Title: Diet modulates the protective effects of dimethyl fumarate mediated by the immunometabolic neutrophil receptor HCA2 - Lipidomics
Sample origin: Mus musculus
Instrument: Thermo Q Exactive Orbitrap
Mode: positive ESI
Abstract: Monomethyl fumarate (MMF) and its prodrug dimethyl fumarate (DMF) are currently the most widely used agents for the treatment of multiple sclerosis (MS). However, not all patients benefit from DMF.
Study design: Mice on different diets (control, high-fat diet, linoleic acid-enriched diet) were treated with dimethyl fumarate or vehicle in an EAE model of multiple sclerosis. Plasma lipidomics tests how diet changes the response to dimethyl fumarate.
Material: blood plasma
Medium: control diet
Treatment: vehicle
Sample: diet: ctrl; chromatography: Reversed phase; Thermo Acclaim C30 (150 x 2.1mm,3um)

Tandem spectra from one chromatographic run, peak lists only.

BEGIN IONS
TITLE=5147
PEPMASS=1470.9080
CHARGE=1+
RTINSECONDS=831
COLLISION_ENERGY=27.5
204.087 999
264.269 753
186.077 587
126.055 279
144.066 224
138.055 189
290.088 158
618.621 151
168.066 104
282.280 100
600.611 67
252.269 66
366.143 47
END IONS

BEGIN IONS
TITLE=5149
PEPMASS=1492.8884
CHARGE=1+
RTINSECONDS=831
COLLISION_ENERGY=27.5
1185.800 999
982.721 91
1448.902 52
END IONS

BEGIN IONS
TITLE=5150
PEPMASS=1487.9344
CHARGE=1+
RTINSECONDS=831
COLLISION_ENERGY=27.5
204.087 999
264.269 671
186.077 535
126.055 222
144.066 211
618.621 191
138.055 172
290.088 149
168.066 89
282.280 69
600.608 64
366.141 55
252.271 48
780.674 46
END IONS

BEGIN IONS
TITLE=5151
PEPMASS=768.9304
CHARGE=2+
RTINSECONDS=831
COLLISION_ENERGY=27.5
1185.801 999
352.062 743
184.074 290
768.924 179
1186.779 128
982.711 122
1293.779 70
1514.850 67
132.987 63
131.756 56
967.308 56
584.690 46
710.138 45
427.304 44
467.729 43
242.065 43
241.835 43
167.842 41
END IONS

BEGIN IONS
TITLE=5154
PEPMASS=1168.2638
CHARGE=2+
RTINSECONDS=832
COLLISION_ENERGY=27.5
1185.791 999
638.591 909
1186.803 854
762.577 559
639.600 532
763.593 464
1899.801 427
821.657 424
730.539 404
234.634 306
172.661 207
END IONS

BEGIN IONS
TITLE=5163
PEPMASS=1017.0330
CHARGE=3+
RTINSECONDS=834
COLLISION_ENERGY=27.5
309.280 999
310.283 123
1688.718 73
866.561 60
528.123 48
211.490 42
216.504 40
END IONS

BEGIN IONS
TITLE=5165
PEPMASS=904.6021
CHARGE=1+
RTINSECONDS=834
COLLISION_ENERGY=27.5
146.982 999
653.549 900
91.953 585
777.539 469
86.097 356
836.621 214
643.100 163
348.113 148
431.240 141
300.718 138
68.035 123
END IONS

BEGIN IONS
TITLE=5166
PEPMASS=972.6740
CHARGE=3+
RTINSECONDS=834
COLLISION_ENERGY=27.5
309.280 999
310.283 123
836.623 108
653.559 70
511.105 70
496.675 68
447.066 62
END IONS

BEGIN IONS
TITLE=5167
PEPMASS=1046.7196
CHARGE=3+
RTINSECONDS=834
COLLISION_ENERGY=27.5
309.280 999
310.284 259
1824.556 135
277.295 82
236.454 70
END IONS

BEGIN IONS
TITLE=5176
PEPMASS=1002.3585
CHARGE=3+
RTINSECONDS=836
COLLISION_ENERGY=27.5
309.279 999
310.284 115
2022.543 55
723.351 48
END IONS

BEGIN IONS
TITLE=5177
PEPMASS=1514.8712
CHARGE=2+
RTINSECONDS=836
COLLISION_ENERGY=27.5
1185.801 999
1514.876 428
1496.867 236
352.063 175
1293.778 164
982.732 85
889.006 67
688.084 64
733.028 53
207.840 51
517.284 50
END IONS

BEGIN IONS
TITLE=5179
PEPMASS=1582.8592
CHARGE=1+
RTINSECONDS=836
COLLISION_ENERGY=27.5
1185.787 999
1004.715 269
558.250 223
352.066 200
295.690 185
267.558 178
200.561 157
129.859 154
209.256 152
169.177 143
END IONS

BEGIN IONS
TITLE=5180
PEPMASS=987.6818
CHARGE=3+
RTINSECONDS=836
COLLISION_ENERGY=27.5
309.280 999
310.284 151
2699.415 82
2570.021 75
1641.497 67
1428.855 64
457.281 54
332.418 47
END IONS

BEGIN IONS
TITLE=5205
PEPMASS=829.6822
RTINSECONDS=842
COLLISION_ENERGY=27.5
184.074 999
91.950 74
86.097 60
END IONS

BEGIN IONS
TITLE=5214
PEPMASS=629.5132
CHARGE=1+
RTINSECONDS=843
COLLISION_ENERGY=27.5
629.510 999
91.949 566
148.959 270
565.511 257
615.508 256
219.260 254
66.950 250
120.097 228
60.090 205
60.006 202
END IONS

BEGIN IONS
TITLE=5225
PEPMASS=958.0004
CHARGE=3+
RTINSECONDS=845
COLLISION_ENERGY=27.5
309.279 999
310.284 157
762.578 119
1475.607 100
1022.464 95
708.920 91
411.132 82
587.854 78
END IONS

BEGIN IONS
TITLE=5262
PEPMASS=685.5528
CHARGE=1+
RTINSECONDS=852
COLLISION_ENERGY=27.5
91.951 999
324.448 777
122.856 720
57.435 612
52.312 608
52.588 559
END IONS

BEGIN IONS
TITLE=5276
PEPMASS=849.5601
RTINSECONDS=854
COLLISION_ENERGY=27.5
184.074 999
185.077 110
86.097 45
END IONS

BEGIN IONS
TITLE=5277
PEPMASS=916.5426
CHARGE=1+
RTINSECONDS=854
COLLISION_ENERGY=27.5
848.554 999
91.950 169
309.279 85
167.980 71
665.596 57
664.391 54
185.992 50
622.709 49
641.660 48
651.548 46
623.862 45
782.879 44
277.014 41
325.957 40
END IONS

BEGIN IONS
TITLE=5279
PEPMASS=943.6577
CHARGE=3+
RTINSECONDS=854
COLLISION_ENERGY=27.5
309.279 999
310.284 171
2452.399 142
885.584 135
1997.769 119
728.116 92
542.747 88
283.266 85
202.079 71
237.745 70
201.702 70
194.903 69
END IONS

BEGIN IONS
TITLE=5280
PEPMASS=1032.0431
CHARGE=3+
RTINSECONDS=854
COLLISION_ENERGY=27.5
309.280 999
310.282 255
2969.516 204
1839.386 146
446.313 107
253.195 106
329.443 105
279.909 105
245.314 100
292.864 89
END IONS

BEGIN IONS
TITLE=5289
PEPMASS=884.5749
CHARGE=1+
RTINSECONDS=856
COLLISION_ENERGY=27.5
884.578 999
91.953 338
243.997 157
461.987 87
549.544 83
80.097 82
END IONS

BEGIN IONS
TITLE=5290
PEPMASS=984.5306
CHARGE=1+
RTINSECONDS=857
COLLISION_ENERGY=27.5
848.555 999
309.280 158
91.949 144
89.060 126
133.086 114
91.955 107
167.980 102
471.771 70
184.851 63
212.069 56
119.117 53
END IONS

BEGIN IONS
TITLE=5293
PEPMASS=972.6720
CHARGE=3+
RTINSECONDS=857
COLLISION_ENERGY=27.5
309.279 999
310.284 137
1078.098 70
946.710 64
362.117 61
365.499 52
441.152 50
205.535 47
END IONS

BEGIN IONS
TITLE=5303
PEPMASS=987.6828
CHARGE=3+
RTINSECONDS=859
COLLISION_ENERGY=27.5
309.280 999
310.281 147
1287.760 135
973.084 111
851.563 111
1129.556 111
456.768 97
385.978 93
209.288 87
387.414 86
280.271 79
246.636 72
END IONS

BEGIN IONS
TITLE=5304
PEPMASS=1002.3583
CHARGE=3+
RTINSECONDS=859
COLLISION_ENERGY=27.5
309.278 999
381.124 117
541.053 97
235.498 78
END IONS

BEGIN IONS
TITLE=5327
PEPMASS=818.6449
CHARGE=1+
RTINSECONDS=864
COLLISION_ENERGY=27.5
184.074 999
818.649 419
91.949 87
86.097 42
END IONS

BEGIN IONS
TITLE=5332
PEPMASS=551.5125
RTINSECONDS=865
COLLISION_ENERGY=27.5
91.950 999
85.102 794
551.504 738
95.086 687
71.086 675
150.064 672
83.086 601
109.102 585
57.070 558
81.070 507
149.061 480
108.053 471
190.033 456
66.012 348
71.020 348
53.051 334
END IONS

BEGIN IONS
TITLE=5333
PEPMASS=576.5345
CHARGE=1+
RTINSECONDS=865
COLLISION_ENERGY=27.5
91.950 999
163.793 308
86.389 270
51.563 262
70.802 243
56.234 221
END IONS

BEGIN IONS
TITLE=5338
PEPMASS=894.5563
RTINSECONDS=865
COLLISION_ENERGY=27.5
826.575 999
309.280 311
91.952 280
89.060 167
167.980 110
133.086 85
385.467 76
326.004 73
630.163 71
500.825 70
178.819 63
151.975 61
END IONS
